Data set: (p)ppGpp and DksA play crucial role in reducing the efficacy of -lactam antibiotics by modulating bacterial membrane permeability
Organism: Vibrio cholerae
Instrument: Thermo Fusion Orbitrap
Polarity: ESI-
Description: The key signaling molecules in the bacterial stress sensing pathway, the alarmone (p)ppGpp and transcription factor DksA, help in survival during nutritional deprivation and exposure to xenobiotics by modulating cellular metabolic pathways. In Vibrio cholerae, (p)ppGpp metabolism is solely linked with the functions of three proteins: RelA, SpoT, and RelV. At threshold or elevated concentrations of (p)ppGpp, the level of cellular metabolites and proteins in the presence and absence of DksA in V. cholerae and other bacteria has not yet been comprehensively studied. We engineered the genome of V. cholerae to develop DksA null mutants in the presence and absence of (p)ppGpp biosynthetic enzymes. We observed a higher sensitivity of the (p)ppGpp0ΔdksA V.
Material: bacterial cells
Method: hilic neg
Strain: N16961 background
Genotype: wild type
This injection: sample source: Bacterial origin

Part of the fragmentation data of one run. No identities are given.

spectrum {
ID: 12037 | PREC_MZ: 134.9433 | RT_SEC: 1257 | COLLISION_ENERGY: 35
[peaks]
	[59.0134,81]
	[60.9926,30]
	[97.9397,30]
	[99.9252,100]
	[107.0496,43]
}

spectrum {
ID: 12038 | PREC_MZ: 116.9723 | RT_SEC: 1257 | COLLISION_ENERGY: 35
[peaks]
	[59.0134,100]
	[77.9980,30]
	[99.9256,40]
	[108.1378,28]
}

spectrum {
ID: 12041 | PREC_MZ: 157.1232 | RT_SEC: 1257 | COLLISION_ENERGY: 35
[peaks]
	[59.0135,100]
}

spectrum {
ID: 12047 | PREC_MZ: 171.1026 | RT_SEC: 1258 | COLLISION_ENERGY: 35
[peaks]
	[53.1199,91]
	[53.4201,89]
	[54.7603,76]
	[56.1832,83]
	[61.7144,74]
	[63.3324,100]
	[93.6909,85]
	[109.3998,88]
	[148.5051,95]
}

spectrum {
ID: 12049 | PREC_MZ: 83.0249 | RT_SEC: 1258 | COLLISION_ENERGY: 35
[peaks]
	[51.5944,60]
	[55.6568,55]
	[55.6694,60]
	[83.0243,100]
}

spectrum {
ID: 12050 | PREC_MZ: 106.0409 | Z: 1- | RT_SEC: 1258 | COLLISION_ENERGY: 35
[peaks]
	[59.0135,100]
	[60.0168,23]
	[65.0141,20]
	[92.9505,13]
	[106.0402,16]
}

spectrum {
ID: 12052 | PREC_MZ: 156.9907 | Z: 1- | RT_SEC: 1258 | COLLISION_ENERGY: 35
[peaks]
	[59.0135,100]
}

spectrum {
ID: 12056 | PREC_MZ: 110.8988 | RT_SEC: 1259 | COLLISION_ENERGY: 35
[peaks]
	[62.9153,62]
	[67.0297,76]
	[91.9571,68]
	[110.8987,100]
}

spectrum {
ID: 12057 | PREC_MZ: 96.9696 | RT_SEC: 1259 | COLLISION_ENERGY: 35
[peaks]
	[60.9927,100]
	[67.4110,8]
	[69.6182,8]
	[79.2504,8]
	[95.1024,8]
}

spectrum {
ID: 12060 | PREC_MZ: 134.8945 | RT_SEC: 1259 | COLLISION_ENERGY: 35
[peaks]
	[54.0042,14]
	[59.0133,34]
	[99.9253,30]
	[122.1429,14]
	[134.8941,100]
}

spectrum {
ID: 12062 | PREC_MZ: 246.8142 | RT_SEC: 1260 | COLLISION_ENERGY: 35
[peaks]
	[58.0735,16]
	[59.0134,20]
	[77.0745,15]
	[108.9014,100]
	[110.8985,36]
	[141.9571,18]
	[152.9714,18]
	[175.0762,51]
	[176.0843,27]
	[179.0829,16]
}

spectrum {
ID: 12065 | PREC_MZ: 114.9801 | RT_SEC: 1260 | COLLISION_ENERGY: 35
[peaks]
	[59.8716,77]
	[72.5042,82]
	[74.2806,95]
	[87.4941,82]
	[88.8512,78]
	[109.2121,100]
}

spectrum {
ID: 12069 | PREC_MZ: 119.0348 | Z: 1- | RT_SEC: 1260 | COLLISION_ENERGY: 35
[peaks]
	[59.0135,100]
}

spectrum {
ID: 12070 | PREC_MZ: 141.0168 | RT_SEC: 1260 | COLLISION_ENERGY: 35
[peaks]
	[59.0135,100]
}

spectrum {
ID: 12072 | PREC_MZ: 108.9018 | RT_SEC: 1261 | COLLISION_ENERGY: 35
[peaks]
	[52.0368,93]
	[52.8954,97]
	[53.5229,86]
	[59.5290,84]
	[63.8781,78]
	[65.8690,100]
	[79.7887,100]
	[93.4468,97]
}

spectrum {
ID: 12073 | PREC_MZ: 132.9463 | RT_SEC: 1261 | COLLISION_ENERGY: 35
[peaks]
	[57.8255,22]
	[59.0135,100]
	[60.3715,21]
	[64.3063,17]
	[89.5875,18]
	[107.6682,23]
}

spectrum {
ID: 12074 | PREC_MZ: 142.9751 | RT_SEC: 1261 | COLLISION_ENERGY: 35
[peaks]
	[59.0135,100]
}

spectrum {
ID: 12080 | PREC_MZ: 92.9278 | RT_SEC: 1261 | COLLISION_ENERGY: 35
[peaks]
	[55.3579,52]
	[55.6469,57]
	[59.0134,74]
	[65.0141,100]
	[82.2741,48]
}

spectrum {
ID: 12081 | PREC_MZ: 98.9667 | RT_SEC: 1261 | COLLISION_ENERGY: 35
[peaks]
	[59.0134,23]
	[60.9926,100]
	[72.0254,23]
	[74.1077,22]
	[87.9175,26]
	[91.9988,21]
}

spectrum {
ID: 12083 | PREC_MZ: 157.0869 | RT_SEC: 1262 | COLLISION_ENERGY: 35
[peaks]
	[59.0135,100]
}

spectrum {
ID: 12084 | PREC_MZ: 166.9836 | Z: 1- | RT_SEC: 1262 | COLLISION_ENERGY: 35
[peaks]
	[51.0680,38]
	[54.9415,34]
	[63.8965,36]
	[70.0934,39]
	[93.0698,39]
	[112.9193,39]
	[120.9412,54]
	[131.1343,36]
	[138.9517,52]
	[148.9725,100]
	[149.9984,38]
	[166.9834,60]
}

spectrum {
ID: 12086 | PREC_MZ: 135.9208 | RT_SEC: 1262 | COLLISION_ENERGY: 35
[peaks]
	[61.9880,100]
	[68.5415,13]
	[68.5452,13]
	[77.0225,15]
	[98.8508,14]
	[108.8680,13]
	[130.5351,13]
	[132.4178,15]
}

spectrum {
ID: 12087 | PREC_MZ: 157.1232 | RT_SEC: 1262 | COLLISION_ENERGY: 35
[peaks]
	[59.0135,100]
}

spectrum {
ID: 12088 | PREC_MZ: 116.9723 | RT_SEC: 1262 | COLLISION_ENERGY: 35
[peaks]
	[59.0135,100]
	[73.0290,52]
	[75.0083,54]
	[99.9251,63]
}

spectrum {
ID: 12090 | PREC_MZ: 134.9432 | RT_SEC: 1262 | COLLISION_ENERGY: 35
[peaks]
	[59.0134,77]
	[90.9356,46]
	[92.0263,52]
	[99.9253,100]
	[107.0497,56]
}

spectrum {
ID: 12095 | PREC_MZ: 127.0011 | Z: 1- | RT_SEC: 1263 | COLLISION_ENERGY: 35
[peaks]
	[55.9212,20]
	[59.0135,100]
	[99.0741,20]
	[111.1316,17]
}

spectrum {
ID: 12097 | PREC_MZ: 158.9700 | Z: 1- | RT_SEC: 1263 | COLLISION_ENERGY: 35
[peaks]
	[59.0135,100]
	[60.9926,4]
	[61.0177,6]
}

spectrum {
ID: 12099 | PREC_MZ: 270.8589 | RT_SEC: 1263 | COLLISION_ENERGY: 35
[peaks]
	[55.9657,64]
	[59.0134,100]
	[59.0509,59]
	[162.0941,70]
	[222.1990,60]
}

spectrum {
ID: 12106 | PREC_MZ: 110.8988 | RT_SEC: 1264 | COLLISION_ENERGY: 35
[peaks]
	[51.0308,83]
	[56.3586,65]
	[57.3487,80]
	[71.6830,73]
	[75.8982,85]
	[78.2042,76]
	[81.4832,70]
	[98.4610,78]
	[101.9131,71]
	[106.3323,100]
}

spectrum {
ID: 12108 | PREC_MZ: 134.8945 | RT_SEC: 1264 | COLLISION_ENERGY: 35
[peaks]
	[59.0135,26]
	[86.9800,20]
	[90.9353,21]
	[99.9254,38]
	[134.8943,100]
}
